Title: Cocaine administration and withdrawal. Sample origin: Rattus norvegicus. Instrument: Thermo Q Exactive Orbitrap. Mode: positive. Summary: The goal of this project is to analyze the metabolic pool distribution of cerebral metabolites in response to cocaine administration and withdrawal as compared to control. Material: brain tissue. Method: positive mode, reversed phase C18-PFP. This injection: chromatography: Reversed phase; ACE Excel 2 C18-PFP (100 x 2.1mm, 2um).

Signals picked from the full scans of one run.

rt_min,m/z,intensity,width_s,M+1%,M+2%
0.65,944.1,3.7e4,4,-,-
0.65,796.1,3.6e4,3,-,-
0.65,826.8,3.0e4,7,-,-
0.65,668.6,2.9e4,6,-,-
0.66,143.1,8.8e4,2,-,-
0.66,888.4,8.7e4,4,72,-
0.66,683.5,6.6e4,3,-,-
0.66,794.6,6.3e4,3,54,-
0.66,999.6,6.2e4,4,-,-
0.66,895.9,6.0e4,3,82,-
0.66,680.7,5.8e4,3,-,-
0.66,955.2,5.8e4,3,69,-
0.66,571.9,5.5e4,4,-,-
0.66,883.6,5.3e4,4,-,-
0.66,957.5,5.3e4,4,-,-
0.66,696.9,5.2e4,3,63,-
0.66,929.6,5.2e4,4,-,-
0.66,449.8,5.0e4,2,-,-
0.66,916.8,5.0e4,3,-,-
0.66,622.5,4.7e4,4,-,-
0.66,799.2,4.6e4,2,-,-
0.66,918.5,4.4e4,5,-,-
0.66,340.1,4.4e4,1,-,-
0.66,713.8,4.3e4,3,-,-
0.66,878.0,4.3e4,4,-,-
0.66,967.2,4.2e4,3,-,-
0.66,792.5,4.1e4,2,-,-
0.66,791.6,3.7e4,3,-,-
0.66,555.4,3.4e4,4,-,-
0.66,283.0,3.3e4,3,-,-
0.66,718.1,2.9e4,1,-,-
0.66,804.6,2.7e4,4,-,-
0.66,340.9,1.2e5,2,-,-
0.66,431.1,6.5e4,3,-,-
0.66,899.6,6.2e4,3,-,-
0.66,837.8,6.0e4,5,-,-
0.66,907.5,5.5e4,3,-,-
0.66,822.4,5.0e4,3,-,-
0.66,915.7,4.7e4,1,-,-
0.66,555.9,4.7e4,4,-,-
0.66,938.3,4.3e4,5,-,-
0.66,438.6,4.1e4,1,-,-
0.66,711.2,3.8e4,4,-,-
0.66,719.4,3.2e4,1,-,-
0.67,130.2,1.1e5,3,-,-
0.67,770.8,8.9e4,2,-,-
0.67,276.1,5.7e4,2,-,-
0.67,712.6,5.5e4,2,-,-
0.67,245.0,4.8e4,6,-,-
0.67,281.1,3.4e4,7,-,-
0.67,84.2,3.2e4,3,-,-
0.67,251.1,2.9e4,3,-,-
0.67,263.2,2.8e4,1,-,-
0.67,753.5,2.8e4,2,-,-
0.67,454.9,2.6e4,2,-,-
0.68,272.9,1.1e5,2,-,-
0.68,269.9,1.1e5,2,-,-
0.68,306.1,6.5e4,2,-,-
0.68,362.8,6.2e4,3,-,-
0.68,313.9,4.8e4,4,-,-
0.68,312.1,3.9e4,2,-,-
0.68,313.0,1.1e5,2,-,-
0.68,465.8,1.1e5,5,-,-
0.68,299.9,7.3e4,2,-,-
0.68,180.2,6.2e4,3,-,-
0.68,318.9,5.5e4,2,-,-
0.68,245.4,3.2e4,3,-,-
0.69,378.2,1.1e5,3,-,-
0.69,339.1,1.0e5,3,-,-
0.69,349.0,8.8e4,2,-,-
0.69,188.1,8.1e4,5,-,-
0.69,265.1,7.3e4,2,-,-
0.69,374.9,7.1e4,2,28,-
0.69,481.9,6.8e4,4,-,-
0.69,472.8,6.3e4,5,26,-
0.69,326.9,6.0e4,2,-,-
0.69,471.7,3.7e4,4,-,-
0.69,358.9,3.6e4,2,-,-
0.69,187.2,7.5e4,4,-,-
0.69,171.1,6.5e4,4,-,-
0.69,465.2,6.2e4,3,-,-
0.69,174.2,5.0e4,2,-,-
0.69,344.9,3.6e4,3,-,-
0.69,449.0,3.2e4,2,-,-
0.70,294.9,9.9e4,3,-,-
0.70,159.1,7.5e4,3,-,-
0.70,268.1,6.8e4,3,-,-
0.70,343.8,6.5e4,2,-,-
0.70,352.9,5.1e4,3,-,-
0.70,458.7,4.2e4,2,-,-
0.70,348.1,4.0e4,3,-,-
0.70,213.1,3.7e4,3,-,-
0.70,299.1,2.9e4,3,-,-
0.70,376.6,2.7e4,4,-,-
0.70,257.0,2.7e4,3,-,-
0.71,197.0,1.3e5,3,-,-
0.71,261.1,1.0e5,3,-,-
0.71,309.1,9.9e4,3,-,-
0.71,368.9,8.9e4,2,-,-
0.71,278.3,6.5e4,4,-,-
